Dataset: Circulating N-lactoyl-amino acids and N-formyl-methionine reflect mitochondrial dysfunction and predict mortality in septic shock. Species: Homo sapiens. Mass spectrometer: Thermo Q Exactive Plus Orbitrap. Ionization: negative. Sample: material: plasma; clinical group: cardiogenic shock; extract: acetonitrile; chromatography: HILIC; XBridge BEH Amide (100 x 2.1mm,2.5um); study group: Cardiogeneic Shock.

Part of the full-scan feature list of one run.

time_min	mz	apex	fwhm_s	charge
5.45	156.977	1.8e5	15	-
5.45	233.007	1.0e5	12	-
5.45	283.053	8.3e4	5	-
5.45	441.051	4.9e4	4	-
5.45	110.036	4.3e4	10	-
5.47	156.982	8.1e5	8	-
5.47	101.061	7.8e5	12	-
5.47	337.054	5.9e5	6	-
5.47	187.001	4.5e5	8	-
5.47	343.074	2.7e5	7	-
5.47	190.011	2.5e5	14	-
5.47	132.067	2.4e5	11	-
5.47	277.033	2.0e5	6	-
5.47	168.991	1.8e5	5	-
5.47	435.031	1.3e5	11	-
5.47	214.049	1.2e5	12	-
5.47	690.810	1.1e5	10	-
5.47	217.012	1.1e5	5	-
5.47	200.033	9.8e4	5	-
5.47	436.946	8.7e4	7	-
5.47	113.036	7.9e4	27	-
5.47	158.922	6.9e4	15	-
5.47	490.914	6.8e4	6	-
5.47	296.919	6.0e4	6	-
5.49	588.834	7.4e5	13	1
5.49	336.971	5.6e5	12	1
5.49	132.947	5.6e5	12	-
5.49	784.788	4.8e5	10	1
5.49	454.919	4.0e5	10	-
5.49	90.046	3.8e5	7	-
5.49	238.994	3.7e5	12	-
5.49	434.948	3.2e5	12	-
5.49	882.765	2.7e5	9	1
5.49	143.970	2.6e5	12	-
5.49	552.897	2.5e5	8	-
5.49	256.947	2.4e5	15	-
5.49	436.906	2.4e5	10	-
5.49	108.013	2.1e5	6	-
5.49	842.830	2.1e5	7	-
5.49	134.944	2.0e5	13	-
5.49	532.925	1.9e5	9	-
5.49	328.901	1.7e5	5	-
5.49	205.990	1.7e5	6	-
5.49	214.956	1.6e5	15	-
5.49	230.044	1.5e5	9	-
5.49	650.852	1.4e5	13	-
5.49	159.055	1.1e5	12	-
5.49	644.800	1.1e5	15	-
5.49	844.829	1.0e5	7	-
5.49	438.905	8.9e4	6	-
5.49	212.033	8.7e4	6	-
5.49	546.824	6.7e4	8	-
5.49	330.898	6.7e4	7	-
5.51	335.930	7.1e5	10	-
5.51	452.902	5.8e5	13	1
5.51	744.853	5.0e5	8	1
5.51	550.878	4.5e5	13	1
5.51	356.940	3.8e5	10	-
5.51	338.929	3.7e5	12	-
5.51	433.907	3.4e5	9	-
5.51	604.866	3.3e5	12	1
5.51	648.854	2.9e5	12	-
5.51	237.953	2.8e5	9	-
5.51	187.109	2.5e5	6	-
5.51	337.928	1.9e5	7	-
5.51	240.952	1.7e5	13	-
5.51	531.883	1.6e5	9	-
5.51	650.876	1.5e5	7	-
5.51	293.919	1.2e5	9	-
5.51	592.831	1.1e5	7	-
5.51	392.938	1.1e5	11	-
5.51	171.006	1.1e5	13	-
5.51	285.086	1.0e5	8	-
5.51	391.896	9.5e4	10	-
5.51	340.927	9.0e4	10	-
5.51	77.016	8.6e4	19	-
5.51	91.041	7.2e4	6	-
5.51	138.020	6.2e4	27	-
5.51	980.742	6.0e4	9	-
5.51	71.878	5.5e4	7	-
5.53	417.019	7.5e5	6	-
5.53	173.054	7.0e5	7	-
5.53	339.961	5.6e5	6	-
5.53	437.938	4.9e5	6	-
5.53	170.043	4.3e5	7	-
5.53	678.913	4.0e5	7	-
5.53	289.003	3.6e5	7	-
5.53	175.012	3.3e5	8	-
5.53	675.903	2.9e5	6	-
5.53	538.925	2.8e5	7	-
5.53	260.065	2.7e5	6	-
5.53	354.925	2.5e5	13	-
5.53	92.048	2.3e5	7	-
5.53	416.006	2.0e5	5	-
5.53	442.946	2.0e5	6	-
5.53	187.997	1.9e5	8	-
5.53	508.975	1.7e5	6	-
5.53	144.067	1.6e5	8	-
5.53	323.930	1.5e5	6	-
5.53	88.012	1.5e5	8	-
5.53	776.890	1.4e5	6	-
5.53	344.969	1.4e5	7	-
5.53	677.903	1.3e5	6	-
5.53	606.952	1.1e5	5	-
5.53	773.879	1.1e5	6	-
5.53	816.825	1.1e5	5	-
5.53	813.815	1.0e5	6	-
5.53	510.885	9.8e4	10	-
5.53	341.959	9.3e4	5	-
5.53	122.960	8.5e4	13	-
5.53	258.964	8.5e4	9	-
5.53	439.936	8.4e4	5	-
5.53	187.014	7.8e4	5	-
5.53	230.026	6.8e4	5	-
5.53	486.955	6.3e4	5	-
5.53	199.038	6.3e4	12	-
5.53	314.931	6.0e4	8	-
5.55	342.971	8.2e5	7	-
5.55	223.062	8.1e5	5	-
5.55	577.925	7.5e5	7	1
5.55	172.012	6.6e5	7	-
5.55	511.985	6.3e5	5	-
5.55	440.948	5.9e5	7	-
5.55	514.995	5.6e5	5	-
5.55	316.031	4.6e5	5	-
5.55	169.002	4.1e5	6	-
5.55	97.977	4.0e5	9	-
5.55	319.041	3.9e5	5	-
5.55	191.007	3.6e5	6	-
5.55	170.033	3.1e5	7	-
5.55	410.998	2.9e5	5	-
5.55	157.003	2.8e5	13	-
5.55	609.962	2.8e5	5	-
5.55	147.017	2.7e5	6	-
5.55	612.972	2.6e5	5	-
5.55	718.848	2.6e5	6	-
5.55	285.993	2.5e5	6	-
5.55	219.038	2.4e5	9	-
5.55	244.994	2.3e5	6	-
5.55	88.068	2.2e5	7	-
5.55	326.940	2.1e5	7	-
5.55	535.915	2.1e5	7	-
5.55	144.007	2.0e5	6	-
5.55	172.002	1.9e5	8	-
5.55	620.871	1.9e5	7	-
5.55	617.860	1.6e5	5	-
5.55	190.024	1.6e5	6	-
5.55	88.014	1.6e5	7	-
5.55	257.055	1.6e5	5	-
5.55	241.984	1.5e5	6	-
5.55	219.051	1.5e5	7	-
5.55	484.938	1.5e5	5	-
5.55	424.917	1.5e5	7	-
5.55	680.912	1.5e5	6	-
5.55	202.080	1.5e5	6	-
5.55	522.894	1.3e5	5	-
5.55	540.923	1.3e5	5	-
5.55	421.907	1.2e5	7	-
5.55	369.008	1.2e5	6	-
5.55	707.939	1.1e5	5	-
5.55	636.902	1.1e5	6	-
5.55	534.884	1.0e5	8	-
5.55	582.915	9.8e4	5	-
5.55	710.950	9.1e4	5	-
5.55	113.001	7.9e4	7	-
5.55	481.928	7.6e4	5	-
5.55	519.883	7.1e4	6	-
5.55	313.936	7.0e4	12	-
5.55	367.966	7.0e4	6	-
5.55	394.896	6.9e4	10	-
5.55	141.955	5.4e4	15	-
5.55	370.966	5.4e4	5	-
5.57	260.076	3.6e5	6	-
5.57	263.095	2.5e5	5	-
5.57	257.066	2.4e5	6	-
5.57	260.084	1.9e5	5	-
5.57	159.998	1.6e5	12	-
5.57	744.776	4.9e4	12	-
5.58	266.055	6.1e5	8	-
5.58	157.013	3.1e5	10	-
5.58	409.915	3.0e5	13	-
5.58	423.994	2.6e5	5	-
5.58	91.047	2.6e5	8	-
5.58	157.020	2.4e5	8	-
5.58	156.967	2.1e5	8	-
5.58	157.005	1.9e5	18	-
5.58	156.973	1.8e5	13	-
5.58	326.016	1.5e5	6	-
5.58	412.908	1.0e5	12	-
5.58	742.778	7.1e4	14	-
5.60	490.857	6.1e5	15	-
5.60	97.977	3.6e5	5	-
5.60	492.855	2.4e5	14	-
5.60	248.000	2.1e5	5	-
5.60	299.101	2.1e5	5	-
5.60	269.107	6.6e4	9	-
5.60	129.092	6.6e4	8	-
5.62	101.061	7.8e5	5	-
5.62	239.077	5.3e5	7	-
5.62	271.070	4.7e5	5	-
5.62	238.093	2.9e5	7	-
5.62	244.114	1.5e5	8	-
5.62	214.024	1.5e5	6	-
5.62	221.031	1.5e5	5	-
5.62	157.015	1.4e5	7	-
5.62	114.028	1.1e5	5	-
5.62	116.047	1.1e5	5	-
5.62	394.859	1.0e5	19	-
5.62	97.965	7.3e4	18	-
5.62	144.039	5.8e4	9	-
5.62	492.837	5.1e4	8	-
5.62	76.040	4.2e4	7	-
5.64	245.055	8.2e5	5	-
5.64	179.038	6.4e5	6	-
5.64	72.009	4.1e5	4	-
5.64	286.060	2.3e5	7	-
5.64	350.870	2.0e5	8	-
5.64	199.013	1.2e5	4	-
5.64	448.847	1.2e5	7	-
5.64	292.081	1.1e5	6	-
5.64	314.006	1.1e5	5	-
5.64	514.050	8.3e4	5	-
5.64	214.960	7.3e4	6	-
5.64	352.868	7.2e4	7	-
5.64	178.072	5.6e4	7	-
5.64	126.020	3.8e4	6	-
5.66	199.001	7.6e5	6	-
5.66	318.096	6.9e5	5	-
5.66	129.019	5.7e5	9	-
5.66	327.153	4.8e5	6	-
5.66	155.046	4.5e5	8	-
5.66	252.893	4.3e5	9	-
5.66	203.104	4.0e5	6	-
5.66	212.160	2.9e5	6	-
5.66	91.030	2.4e5	8	-
5.66	197.033	2.1e5	5	-
5.66	394.955	2.0e5	5	-
5.66	119.047	1.8e5	4	-
5.66	416.073	1.7e5	5	-
5.66	196.926	1.6e5	10	-
5.66	155.012	1.1e5	5	-
5.66	351.961	1.0e5	5	-
5.66	296.882	1.0e5	8	-
5.66	254.891	8.9e4	8	-
5.66	353.157	8.6e4	7	-
5.66	106.059	7.6e4	9	-
5.68	156.007	6.0e5	5	-
5.68	218.007	4.9e5	5	-
5.68	174.017	4.4e5	5	-
5.68	116.960	3.6e5	7	-
5.68	236.861	3.3e5	6	-
5.68	150.023	3.3e5	9	-
5.68	160.949	2.2e5	6	-
5.68	303.131	2.2e5	5	-
5.68	253.984	1.7e5	6	-
5.68	95.986	1.6e5	7	-
5.68	132.030	7.3e4	5	-
5.68	159.030	4.3e4	5	-
5.68	166.984	4.0e4	6	-
5.70	105.019	7.8e5	7	-
5.70	117.019	6.8e5	5	-
5.70	94.981	5.3e5	7	-
5.70	147.030	3.8e5	7	-
5.70	99.009	2.0e5	6	-
5.70	99.045	1.1e5	6	-
5.72	191.020	8.0e5	8	-
5.72	259.091	7.2e5	4	-
5.72	336.971	4.5e5	5	-
5.72	367.105	4.2e5	4	-
5.72	132.067	3.9e5	4	-
5.72	257.063	2.9e5	5	-
5.72	172.958	2.3e5	4	-
5.72	294.960	2.2e5	5	-
5.72	254.054	2.1e5	5	-
5.72	221.053	2.1e5	5	-
5.74	291.058	8.3e5	6	-
5.74	278.986	6.8e5	3	-
5.74	179.038	6.0e5	7	-
5.74	174.037	2.9e5	25	-
5.74	250.081	1.9e5	10	-
5.76	282.057	6.7e5	5	-
5.76	373.060	5.9e5	5	-
5.76	171.028	5.3e5	17	-
5.76	442.993	5.1e5	8	-
5.76	364.060	4.8e5	5	-
5.76	508.964	3.8e5	8	-
5.76	672.971	3.5e5	8	-
5.76	196.020	3.4e5	5	-
5.76	524.996	3.0e5	9	-
5.76	362.033	1.6e5	6	-
5.76	419.063	1.2e5	9	-
5.78	731.013	7.3e5	9	-
5.78	568.050	7.0e5	6	-
5.78	566.043	6.7e5	6	-
5.78	650.053	5.6e5	5	-
5.78	648.047	4.3e5	6	-
5.78	813.016	3.0e5	6	-
5.78	754.973	2.9e5	10	-
5.78	732.056	2.6e5	6	-
5.78	664.984	2.1e5	15	-
5.80	141.006	6.6e5	22	-
5.80	730.049	2.8e5	5	-
5.80	113.993	2.4e5	33	-
5.80	674.013	1.3e5	6	-
5.82	305.201	5.5e5	6	-
5.82	537.017	5.4e5	31	-
5.82	469.057	4.7e5	8	-
5.82	223.131	4.5e5	7	-
5.82	387.282	3.6e5	6	-
5.82	223.035	3.1e5	32	-
5.82	472.037	2.6e5	20	-
5.82	914.986	2.6e5	6	-
5.82	897.508	2.4e5	31	-
5.82	833.485	2.2e5	13	-
5.82	686.018	2.0e5	10	-
5.82	932.027	1.9e5	9	-
5.82	305.083	1.9e5	11	-
5.82	895.018	1.3e5	5	-
5.82	222.981	1.2e5	9	-
5.84	780.000	5.7e5	18	2
5.84	305.047	5.4e5	31	-
5.84	468.995	4.5e5	30	-
5.84	657.498	4.5e5	9	-
5.84	698.499	4.1e5	13	2
5.84	862.003	3.9e5	11	-
5.84	809.022	3.7e5	11	-
5.84	619.020	3.6e5	18	-
5.84	920.045	3.1e5	15	-
5.84	836.977	1.8e5	13	-
5.84	73.002	1.7e5	7	-
5.84	645.016	1.7e5	14	-
5.84	354.017	1.5e5	11	-
5.84	117.259	1.4e5	30	-
5.84	304.963	1.4e5	14	-
5.84	124.047	1.3e5	11	-
5.86	961.047	7.7e5	14	1
5.86	341.109	7.2e5	6	-
5.86	70.340	6.9e5	18	-
5.86	822.006	5.6e5	18	-
5.86	832.983	5.0e5	17	-
5.86	117.019	4.2e5	6	-
5.86	727.019	4.0e5	10	-
5.86	121.044	3.6e5	6	-
5.86	76.257	3.5e5	33	-
5.86	850.023	3.4e5	10	2
5.86	944.005	3.0e5	11	-
5.86	401.130	2.5e5	6	-
5.86	705.985	2.0e5	8	-
5.86	606.970	1.7e5	6	-
5.86	374.015	1.6e5	8	-
5.86	70.339	1.5e5	16	-
5.86	511.026	1.4e5	6	-
5.86	70.451	1.4e5	17	-
5.86	82.114	1.1e5	7	-
5.87	155.033	3.1e5	33	-
5.87	97.027	3.1e5	35	-
5.87	768.021	3.1e5	16	-
5.87	305.052	2.8e5	18	-
5.87	891.024	2.7e5	11	-
5.87	739.502	2.6e5	17	-
5.87	126.017	1.8e5	10	-
5.87	86.025	1.3e5	9	-
5.87	91.225	1.1e5	13	-
5.89	127.997	7.3e5	33	-
5.89	210.050	5.9e5	5	-
5.89	801.087	4.0e5	8	-
5.89	79.451	3.4e5	10	-
5.89	387.060	3.0e5	30	-
5.89	616.019	2.7e5	30	-
5.89	862.505	2.0e5	9	-
5.89	228.063	2.0e5	6	-
5.89	967.967	1.9e5	6	-
5.89	371.015	1.8e5	11	-
5.89	263.005	1.7e5	8	-
5.89	553.989	1.5e5	5	-
5.89	628.979	1.4e5	9	-
5.89	966.957	1.1e5	8	-
5.89	88.563	1.1e5	16	-
5.91	413.053	7.4e5	6	-
5.91	331.050	7.1e5	7	-
5.91	128.035	6.2e5	8	-
5.91	495.056	5.8e5	5	-
5.91	304.848	5.0e5	9	-
5.91	577.060	4.8e5	5	-
5.91	222.910	3.9e5	17	-
5.91	313.114	3.7e5	5	-
5.91	661.041	3.5e5	3	-
5.91	106.986	3.5e5	11	-
5.91	743.044	3.5e5	6	-
5.91	701.023	3.0e5	18	-
5.91	223.006	3.0e5	31	-
5.91	386.776	2.8e5	16	-
5.91	636.044	1.7e5	7	-
5.91	124.998	1.6e5	24	-
5.95	141.042	4.9e5	11	-
5.95	258.047	4.0e5	11	-
5.95	340.051	3.5e5	8	-
5.95	400.072	2.8e5	11	-
5.95	79.451	2.2e5	9	-
5.95	564.077	1.5e5	7	-
